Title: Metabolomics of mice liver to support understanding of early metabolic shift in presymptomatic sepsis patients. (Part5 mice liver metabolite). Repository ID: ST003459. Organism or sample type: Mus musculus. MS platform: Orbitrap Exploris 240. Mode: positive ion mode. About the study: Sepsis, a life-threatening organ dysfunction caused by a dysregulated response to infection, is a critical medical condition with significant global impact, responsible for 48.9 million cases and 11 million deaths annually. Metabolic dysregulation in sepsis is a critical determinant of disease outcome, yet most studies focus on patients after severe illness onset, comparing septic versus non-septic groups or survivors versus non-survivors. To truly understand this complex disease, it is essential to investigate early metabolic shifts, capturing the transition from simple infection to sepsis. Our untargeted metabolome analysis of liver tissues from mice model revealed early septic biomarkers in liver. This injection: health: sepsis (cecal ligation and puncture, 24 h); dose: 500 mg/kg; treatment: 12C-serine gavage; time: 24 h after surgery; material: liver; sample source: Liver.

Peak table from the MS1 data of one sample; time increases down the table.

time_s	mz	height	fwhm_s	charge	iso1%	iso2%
545	357.245	4.2e5	5	-	-	-
545	727.478	3.8e5	3	-	-	-
545	375.255	3.3e5	4	-	-	-
545	396.241	1.6e5	5	-	-	-
545	217.106	1.5e5	18	-	-	-
546	411.253	1.7e5	4	-	-	-
546	179.064	1.4e5	64	-	-	-
546	886.414	9.0e5	5	-	-	-
546	245.100	2.3e5	24	-	-	-
546	83.060	1.5e5	22	-	-	-
546	332.161	1.5e5	62	-	-	-
547	297.082	6.9e5	4	-	-	-
547	321.167	6.6e5	4	-	-	-
547	592.129	2.3e5	3	-	-	-
547	141.102	2.0e5	81	-	-	-
547	749.558	1.5e5	4	-	-	-
547	102.128	1.5e5	20	-	-	-
547	130.963	1.3e5	20	-	-	-
548	200.201	1.3e6	4	-	-	-
548	835.567	4.3e5	9	-	-	-
548	748.035	2.2e5	7	-	-	-
548	363.320	4.0e5	3	-	-	-
548	87.077	2.4e5	45	-	-	-
548	749.295	2.2e5	7	-	-	-
548	708.486	1.8e5	7	-	-	-
548	100.076	1.4e5	5	-	-	-
548	784.148	1.4e5	5	-	-	-
548	219.174	1.3e5	3	-	-	-
549	787.093	4.6e5	5	-	-	-
549	421.323	4.1e5	3	-	-	-
549	742.876	2.4e5	6	-	-	-
549	791.147	2.2e5	5	-	-	-
549	194.115	1.8e5	6	-	-	-
549	267.925	1.4e5	7	-	-	-
550	833.981	3.2e5	4	-	-	-
550	749.716	3.0e5	7	-	-	-
550	247.227	7.8e5	7	-	-	-
550	423.242	5.9e5	3	-	-	-
550	886.479	4.6e5	11	-	-	-
550	789.370	3.7e5	8	1	79	-
550	467.205	2.9e5	3	-	-	-
550	712.133	2.4e5	5	-	-	-
550	226.951	1.5e5	22	-	-	-
551	421.223	1.1e6	3	-	-	-
551	416.268	9.4e5	3	-	-	-
551	459.179	8.0e5	3	-	-	-
551	319.284	8.0e5	3	-	-	-
551	787.760	6.7e5	13	-	-	-
551	675.510	3.4e5	4	-	-	-
551	675.701	3.0e5	11	-	-	-
551	789.317	2.9e5	4	-	-	-
551	784.204	2.8e5	4	-	-	-
551	87.084	2.4e5	27	-	-	-
551	226.141	1.5e5	4	-	-	-
551	269.210	1.4e5	13	-	-	-
552	710.384	5.2e5	9	-	-	-
552	709.586	3.4e5	14	-	-	-
552	685.436	2.0e5	22	-	-	-
552	422.311	1.8e5	3	-	-	-
552	786.919	1.5e5	7	-	-	-
552	87.044	1.4e5	5	-	-	-
552	787.871	1.2e6	13	-	-	-
552	709.335	9.6e5	13	-	-	-
552	945.445	4.1e5	5	-	-	-
552	747.667	4.1e5	12	-	-	-
552	326.378	3.5e5	4	-	-	-
552	484.385	2.8e5	5	-	-	-
552	712.032	2.6e5	7	-	-	-
552	792.088	2.5e5	6	-	-	-
552	711.931	2.5e5	6	-	-	-
552	698.263	2.3e5	9	-	-	-
552	528.411	2.0e5	7	-	-	-
552	683.295	2.0e5	6	-	-	-
552	790.481	1.9e5	3	-	-	-
553	291.253	1.2e6	9	1	15	-
553	746.404	1.1e6	10	-	-	-
553	787.815	9.3e5	9	-	-	-
553	788.204	8.6e5	9	1	57	-
553	308.280	6.3e5	8	-	-	-
553	789.148	6.2e5	15	-	-	-
553	352.306	5.5e5	7	-	-	-
553	784.036	4.7e5	7	-	-	-
553	335.279	4.5e5	9	-	-	-
553	749.505	4.0e5	7	-	-	-
553	396.332	3.6e5	9	-	-	-
553	440.358	2.6e5	5	-	-	-
553	749.612	2.5e5	7	-	-	-
553	709.635	2.2e5	9	-	-	-
553	742.930	2.2e5	13	-	-	-
554	273.185	1.4e6	4	1	21	-
554	709.185	1.0e6	7	-	-	-
554	886.164	5.0e5	7	-	-	-
554	749.348	4.9e5	7	-	-	-
554	887.728	4.3e5	6	-	-	-
554	255.232	3.8e5	11	-	-	-
554	747.507	3.3e5	3	-	-	-
554	830.154	2.7e5	5	-	-	-
554	791.090	2.3e5	12	-	-	-
554	746.457	1.4e6	8	-	-	-
554	709.285	1.1e6	7	-	-	-
